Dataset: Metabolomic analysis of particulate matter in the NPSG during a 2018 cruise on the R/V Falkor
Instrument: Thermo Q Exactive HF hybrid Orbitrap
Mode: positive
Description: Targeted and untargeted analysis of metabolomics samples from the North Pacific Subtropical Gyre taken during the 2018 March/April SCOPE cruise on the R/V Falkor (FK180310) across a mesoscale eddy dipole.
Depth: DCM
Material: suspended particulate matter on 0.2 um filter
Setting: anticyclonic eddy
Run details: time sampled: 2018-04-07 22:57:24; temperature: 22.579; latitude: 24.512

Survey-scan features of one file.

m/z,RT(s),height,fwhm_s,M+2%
215.164,322,1.6e5,409,-
95.025,322,1.4e5,533,-
228.092,322,8.7e4,7,-
157.170,322,8.1e4,29,-
101.108,322,6.5e4,74,-
268.154,322,5.7e4,33,-
126.092,322,5.4e4,7,-
173.081,323,8.5e4,179,-
99.025,323,7.6e4,11,-
205.122,323,5.9e4,65,-
319.194,323,5.2e4,6,-
184.097,324,6.4e4,15,-
113.071,324,5.7e4,14,-
87.056,324,5.6e4,13,-
175.112,325,9.4e4,456,-
393.231,325,5.6e4,6,-
188.092,325,5.5e4,6,-
253.144,326,1.7e5,481,-
213.149,326,1.7e5,476,-
354.212,326,9.4e4,268,-
311.147,326,7.7e4,61,-
274.129,326,6.3e4,7,-
172.133,326,6.2e4,10,-
239.164,327,1.2e5,255,-
325.201,327,1.2e5,302,-
153.102,327,6.7e4,14,-
214.107,327,6.1e4,6,-
149.060,327,5.9e4,30,-
339.142,327,5.0e4,8,-
139.087,327,7.8e4,32,-
231.116,327,7.2e4,65,-
355.174,327,6.9e4,51,-
313.143,327,6.5e4,33,-
297.049,327,6.1e4,15,-
324.165,327,5.3e4,6,-
341.196,328,1.3e5,360,-
251.128,328,1.1e5,443,-
341.158,328,1.0e5,148,-
362.181,328,8.1e4,53,-
161.132,328,7.1e4,18,-
70.066,328,7.1e4,33,-
494.296,328,7.1e4,14,-
198.113,328,6.8e4,100,-
452.249,328,6.8e4,55,-
369.189,328,6.4e4,14,-
140.107,328,6.3e4,6,-
209.117,329,1.9e5,482,-
154.123,329,9.5e4,375,-
119.992,329,8.7e4,17,-
138.099,329,8.4e4,9,-
227.091,329,7.9e4,350,-
313.126,329,7.8e4,19,-
71.050,329,7.4e4,49,-
466.265,329,7.3e4,61,-
106.066,329,7.2e4,111,-
222.149,329,7.2e4,39,-
365.236,329,6.2e4,8,-
244.118,329,6.2e4,43,-
260.149,330,2.0e5,472,-
151.123,330,1.5e5,504,-
311.185,330,1.1e5,237,-
271.190,330,8.4e4,122,-
315.301,330,5.9e4,14,-
279.159,331,6.1e4,6,-
243.159,332,7.3e4,163,-
359.206,332,7.2e4,51,-
300.181,332,7.1e4,172,-
289.165,333,8.9e4,294,-
62.982,333,8.7e4,112,-
85.029,333,6.3e4,10,-
136.076,334,8.0e4,171,-
274.165,335,2.0e5,445,-
197.154,335,1.4e5,438,-
448.254,335,1.0e5,105,-
86.097,335,9.8e4,26,-
315.143,335,8.5e4,258,-
172.133,335,7.5e4,6,-
344.207,335,7.4e4,45,-
218.103,335,7.3e4,13,-
251.985,335,6.8e4,24,-
278.211,335,6.3e4,30,-
154.086,336,1.4e5,504,-
350.181,336,1.3e5,298,-
150.091,336,1.3e5,499,-
283.115,336,1.2e5,335,-
285.030,336,1.1e5,325,-
297.170,336,1.0e5,444,-
267.121,336,1.0e5,362,-
343.211,336,7.3e4,31,-
329.196,336,7.2e4,242,-
387.200,336,6.8e4,20,-
172.116,336,6.4e4,10,-
198.113,336,5.6e4,7,-
87.094,337,2.0e5,21,-
244.155,337,1.7e5,471,-
364.197,337,1.7e5,391,-
152.057,337,1.4e5,21,-
410.239,337,1.3e5,83,-
269.175,337,1.2e5,443,-
258.134,337,1.2e5,349,-
396.223,337,1.1e5,278,-
343.174,337,1.1e5,330,-
287.148,337,1.0e5,277,-
227.212,337,1.0e5,420,-
327.180,337,1.0e5,306,-
275.149,337,1.0e5,83,-
332.170,337,9.6e4,360,-
167.143,337,8.6e4,411,-
244.191,337,8.2e4,94,-
420.223,337,7.7e4,63,-
336.238,337,7.5e4,17,-
385.184,337,7.4e4,75,-
345.191,337,7.1e4,5,-
295.153,337,6.9e4,10,-
464.286,337,6.3e4,18,-
313.044,337,6.0e4,15,-
257.138,338,1.9e5,458,-
151.087,338,1.5e5,444,-
274.274,338,1.0e5,145,-
394.207,338,8.0e4,132,-
235.133,338,7.2e4,38,-
341.104,338,6.6e4,45,-
462.270,338,6.0e4,8,-
182.081,338,5.9e4,18,-
307.194,338,5.9e4,7,-
223.169,338,5.2e4,10,-
315.180,338,1.1e5,401,-
325.164,338,8.2e4,347,-
399.200,338,8.0e4,232,-
240.123,338,7.7e4,323,-
259.154,338,7.6e4,26,-
313.996,338,7.1e4,25,-
147.984,338,6.3e4,7,-
355.174,339,6.9e4,17,-
184.097,339,5.6e4,6,-
239.128,340,2.0e5,443,-
320.171,340,1.8e5,407,-
366.213,340,1.6e5,424,-
306.155,340,1.5e5,302,-
374.217,340,1.3e5,88,-
335.190,340,1.0e5,372,-
376.197,340,1.0e5,435,-
299.185,340,9.8e4,216,-
247.167,340,8.4e4,179,-
336.326,340,7.9e4,221,-
381.231,340,7.6e4,279,-
165.071,340,7.2e4,5,-
319.195,340,6.7e4,40,-
205.127,340,6.3e4,9,-
352.197,341,1.8e5,293,-
285.170,341,1.5e5,421,-
151.148,341,1.2e5,427,-
161.096,341,1.2e5,466,-
143.107,341,1.1e5,51,-
103.956,341,1.0e5,201,-
318.155,341,1.0e5,56,-
434.239,341,9.6e4,287,-
130.050,341,9.4e4,32,-
259.118,341,8.6e4,436,-
278.196,341,7.5e4,155,-
369.190,341,7.4e4,15,-
476.286,341,7.3e4,8,-
296.171,341,6.8e4,7,-
119.086,342,2.2e5,165,-
408.223,342,1.5e5,269,-
310.186,342,1.3e5,364,-
357.191,342,1.2e5,153,-
91.030,342,1.1e5,510,-
283.283,342,1.0e5,338,-
406.207,342,7.7e4,22,-
332.243,342,6.9e4,7,-
70.066,342,6.0e4,7,-
117.756,343,1.6e5,18,-
118.419,343,1.5e5,18,-
241.107,343,1.3e5,440,-
363.221,343,6.5e4,7,-
382.207,343,6.0e4,14,-
176.139,344,1.6e5,17,-
112.084,344,1.2e5,391,-
188.092,344,6.6e4,18,-
129.055,344,6.1e4,10,-
368.228,345,1.8e5,248,-
301.165,345,1.7e5,418,-
271.154,345,1.7e5,481,-
329.158,345,1.5e5,226,-
261.133,345,1.2e5,120,-
126.105,345,1.2e5,18,-
424.254,345,1.1e5,162,-
422.239,345,1.1e5,184,-
297.132,345,1.1e5,322,-
117.992,345,9.1e4,17,-
286.165,345,9.0e4,378,-
402.249,345,7.7e4,206,-
265.143,345,7.3e4,7,-
240.143,345,6.4e4,27,-
94.547,345,6.4e4,57,-
258.170,345,6.2e4,25,-
90.056,345,6.2e4,119,-
182.154,345,5.8e4,7,-
137.133,345,5.7e4,9,-
